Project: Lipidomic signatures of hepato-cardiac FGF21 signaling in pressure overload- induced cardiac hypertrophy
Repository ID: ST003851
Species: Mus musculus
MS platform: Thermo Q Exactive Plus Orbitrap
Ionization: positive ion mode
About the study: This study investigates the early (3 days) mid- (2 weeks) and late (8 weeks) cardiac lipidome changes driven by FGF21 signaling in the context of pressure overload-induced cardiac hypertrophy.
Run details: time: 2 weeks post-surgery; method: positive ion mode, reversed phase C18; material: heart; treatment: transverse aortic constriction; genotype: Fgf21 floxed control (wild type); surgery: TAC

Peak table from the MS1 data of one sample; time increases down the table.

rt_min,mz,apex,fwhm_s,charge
7.12,189.5141,2.4e5,6,-
7.16,313.2729,3.1e5,17,-
7.16,228.2317,1.7e5,19,-
7.18,690.5068,7.0e5,11,-
7.18,814.5479,6.8e5,15,-
7.18,169.0856,1.4e5,37,-
7.19,698.5118,7.9e5,9,1
7.19,796.5224,3.2e5,9,-
7.19,150.1275,2.6e5,69,-
7.19,884.6152,2.4e5,7,-
7.19,165.0907,1.8e5,5,-
7.19,186.0772,1.2e5,10,-
7.22,430.3806,1.6e6,7,1
7.22,742.5753,7.0e5,13,-
7.22,710.5118,6.0e5,8,-
7.22,433.3286,3.6e5,7,-
7.22,865.6494,3.2e5,7,-
7.22,195.1224,1.8e5,14,-
7.22,192.9733,1.2e5,11,-
7.23,1482.0856,3.6e5,10,1
7.23,1490.1124,2.2e5,4,-
7.25,192.9790,1.1e5,9,-
7.25,269.2105,1.1e5,8,-
7.25,170.0961,1.0e5,61,-
7.25,282.2783,8.3e4,10,-
7.27,850.5572,1.7e6,13,1
7.27,867.5642,4.8e5,11,1
7.27,185.0763,3.4e5,7,-
7.27,192.8522,2.6e5,9,-
7.27,711.5157,2.4e5,8,-
7.27,192.9806,1.3e5,10,-
7.27,183.1013,1.0e5,18,-
7.30,824.5775,6.3e5,8,1
7.30,748.5848,3.2e5,8,-
7.30,743.6072,2.9e5,7,-
7.30,731.5788,2.7e5,13,-
7.30,836.5869,1.8e5,11,-
7.30,526.4304,1.1e5,5,-
7.32,599.5026,1.0e6,10,1
7.32,1498.0813,8.6e5,8,1
7.32,371.3147,1.9e5,69,-
7.32,783.8591,1.8e5,5,-
7.32,200.5693,1.8e5,7,-
7.32,704.5582,1.7e5,9,-
7.32,754.5366,1.7e5,7,-
7.32,341.3042,1.4e5,30,-
7.32,196.2675,1.4e5,12,-
7.32,190.5160,7.5e4,6,-
7.34,1480.0341,2.1e6,7,1
7.34,774.5433,3.8e5,13,-
7.34,827.6243,3.2e5,10,1
7.34,852.6087,3.0e5,11,1
7.34,196.2700,2.9e5,8,-
7.34,841.6394,2.7e5,8,-
7.34,599.4743,2.5e5,8,-
7.34,937.6624,2.2e5,15,-
7.34,755.5401,1.9e5,8,-
7.34,190.5179,1.4e5,6,-
7.34,200.5674,1.2e5,7,-
7.34,156.1380,1.1e5,25,-
7.36,167.1539,1.4e6,10,-
7.36,842.5651,5.5e5,12,1
7.36,690.5428,5.4e5,11,1
7.36,762.5030,4.0e5,7,1
7.36,762.6005,4.0e5,11,1
7.36,605.5406,3.7e5,12,-
7.36,558.3840,1.8e5,15,-
7.36,610.5762,1.3e5,5,-
7.36,458.4711,9.4e4,24,-
7.37,730.5752,4.0e5,18,-
7.37,749.6161,3.2e5,7,1
7.37,722.5135,2.7e5,8,-
7.37,465.0805,2.6e5,9,-
7.37,826.5570,2.5e5,15,-
7.37,279.1583,2.4e5,13,-
7.37,737.5303,2.4e5,6,-
7.37,239.1483,2.3e5,29,-
7.37,928.6535,2.0e5,11,-
7.39,842.6367,6.5e5,19,1
7.39,804.5495,4.4e5,11,1
7.39,619.4382,3.8e5,14,3
7.39,823.5425,1.4e5,5,-
7.39,634.5405,1.2e5,17,-
7.41,736.5281,2.9e5,25,-
7.41,199.1801,2.3e5,84,-
7.41,862.6208,2.3e5,9,-
7.41,572.4364,1.6e5,57,-
7.41,465.3315,1.6e5,8,-
7.41,698.5128,1.2e5,12,-
7.43,167.1540,1.6e6,16,-
7.43,171.1488,6.4e5,58,1
7.43,1478.1136,2.8e5,9,1
7.43,860.5958,1.6e5,10,-
7.43,625.4936,1.5e5,12,-
7.43,610.5402,9.1e4,13,-
7.43,641.5503,7.2e4,7,-
7.45,788.5234,5.1e5,14,1
7.45,558.7180,1.6e5,8,-
7.45,313.2728,1.5e5,37,-
7.45,616.4627,1.3e5,53,-
